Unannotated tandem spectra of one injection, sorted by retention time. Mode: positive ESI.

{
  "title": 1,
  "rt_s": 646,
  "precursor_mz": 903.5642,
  "ions": [[473.2348, 10], [487.2366, 6], [515.2404, 28], [516.2422, 11], [520.2619, 7], [548.2736, 7], [575.2626, 43], [576.2200, 4], [576.2730, 15], [577.2803, 13], [593.2807, 5], [660.2755, 7], [661.3005, 100], [662.3040, 50], [663.3283, 6], [664.2966, 5], [872.5414, 4], [903.5633, 30]]
}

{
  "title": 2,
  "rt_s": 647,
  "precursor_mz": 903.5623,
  "ions": [[229.1055, 7], [451.3818, 7], [515.2416, 21], [516.2506, 10], [520.2361, 10], [526.4371, 7], [575.2654, 57], [576.2729, 27], [577.2534, 11], [594.2902, 8], [602.2909, 7], [661.3011, 100], [662.3044, 47], [663.2898, 11], [870.5309, 9], [871.5341, 7], [888.5933, 8], [903.5542, 21]]
}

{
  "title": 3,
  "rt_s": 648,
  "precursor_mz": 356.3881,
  "ions": [[103.0754, 3], [147.1156, 3], [160.1736, 3], [170.1943, 4], [202.1788, 3], [212.0918, 3], [254.2820, 7], [272.2870, 6], [310.3504, 6], [338.3738, 5], [354.3400, 3], [354.4084, 100]]
}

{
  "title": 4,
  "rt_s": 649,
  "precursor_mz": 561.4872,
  "ions": [[202.0209, 3], [219.1757, 5], [256.2993, 5], [284.3286, 16], [285.3280, 4], [310.3092, 3], [312.3606, 10], [313.3598, 4], [340.3956, 6], [365.2679, 3], [439.4157, 3], [440.4220, 3], [441.2406, 3], [546.5593, 5], [546.6078, 3], [548.5793, 3], [559.5223, 11], [561.4852, 100]]
}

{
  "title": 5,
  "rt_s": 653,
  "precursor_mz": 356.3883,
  "ions": [[103.0507, 4], [198.2169, 3], [209.0767, 3], [229.0765, 4], [240.2580, 3], [255.2863, 3], [268.2928, 5], [269.3002, 5], [282.3158, 10], [283.3112, 4], [286.3044, 5], [287.3212, 4], [300.3244, 34], [301.3276, 10], [310.3454, 42], [311.3482, 7], [354.4084, 100], [356.3879, 11]]
}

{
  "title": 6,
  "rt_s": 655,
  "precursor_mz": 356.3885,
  "ions": [[254.2840, 2], [268.3004, 8], [282.3151, 13], [286.2992, 2], [300.3256, 100], [301.3272, 20], [302.3323, 4], [310.3431, 14], [311.3498, 6], [354.4072, 45], [356.3938, 5]]
}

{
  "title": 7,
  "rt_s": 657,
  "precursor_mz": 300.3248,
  "ions": [[99.0448, 5], [188.0240, 5], [268.0640, 5], [270.2905, 5], [284.2937, 7], [298.2658, 7], [298.3150, 9], [298.3550, 14], [300.3235, 100]]
}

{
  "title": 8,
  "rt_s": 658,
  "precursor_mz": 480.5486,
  "ions": [[118.0490, 2], [140.1088, 1], [140.1415, 2], [169.0194, 2], [217.0379, 2], [229.2724, 1], [256.2995, 4], [282.3177, 2], [284.3274, 3], [300.3225, 3], [301.3340, 2], [310.3491, 2], [338.3739, 2], [356.3855, 14], [357.3923, 3], [358.4004, 2], [478.5380, 3], [480.5477, 100]]
}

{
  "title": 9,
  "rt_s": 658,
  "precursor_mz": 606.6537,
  "ions": [[227.1223, 2], [267.2700, 6], [282.3145, 5], [284.3322, 2], [296.3308, 3], [298.3418, 2], [299.2967, 2], [323.3288, 3], [324.3319, 3], [324.3694, 2], [352.3901, 6], [353.3398, 3], [370.3662, 3], [371.3705, 2], [412.4478, 2], [590.6487, 2], [604.6526, 5], [606.6549, 100]]
}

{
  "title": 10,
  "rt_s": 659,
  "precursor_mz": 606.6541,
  "ions": [[111.1189, 3], [267.2624, 7], [282.3167, 5], [284.3237, 2], [286.3053, 3], [296.3270, 6], [300.3263, 4], [323.3260, 7], [328.3551, 3], [331.0469, 2], [338.3738, 3], [339.3865, 2], [350.3759, 3], [352.3898, 4], [590.6597, 3], [604.6343, 4], [604.6696, 7], [606.6535, 100]]
}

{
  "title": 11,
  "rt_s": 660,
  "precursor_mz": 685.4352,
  "ions": [[119.0889, 9], [213.0726, 7], [220.2142, 6], [323.1522, 7], [333.1967, 6], [462.4581, 5], [505.3413, 13], [553.3433, 6], [683.5626, 5], [685.4379, 100]]
}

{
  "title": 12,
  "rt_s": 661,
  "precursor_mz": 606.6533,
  "ions": [[267.2679, 5], [268.2773, 3], [282.2839, 2], [284.3297, 3], [296.3298, 7], [298.3111, 3], [300.3194, 5], [310.3398, 3], [323.3310, 8], [324.3307, 5], [340.3928, 3], [352.3641, 4], [352.3888, 7], [370.4077, 2], [590.6613, 5], [591.6553, 2], [604.6631, 5], [606.6554, 100]]
}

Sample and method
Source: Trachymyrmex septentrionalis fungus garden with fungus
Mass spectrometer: maXis
Run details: method: C18 reverse phase, ESI positive, maXis Q-TOF; material: fungus garden; extract: dichloromethane-methanol 2:1; strain: JKS1884
Project: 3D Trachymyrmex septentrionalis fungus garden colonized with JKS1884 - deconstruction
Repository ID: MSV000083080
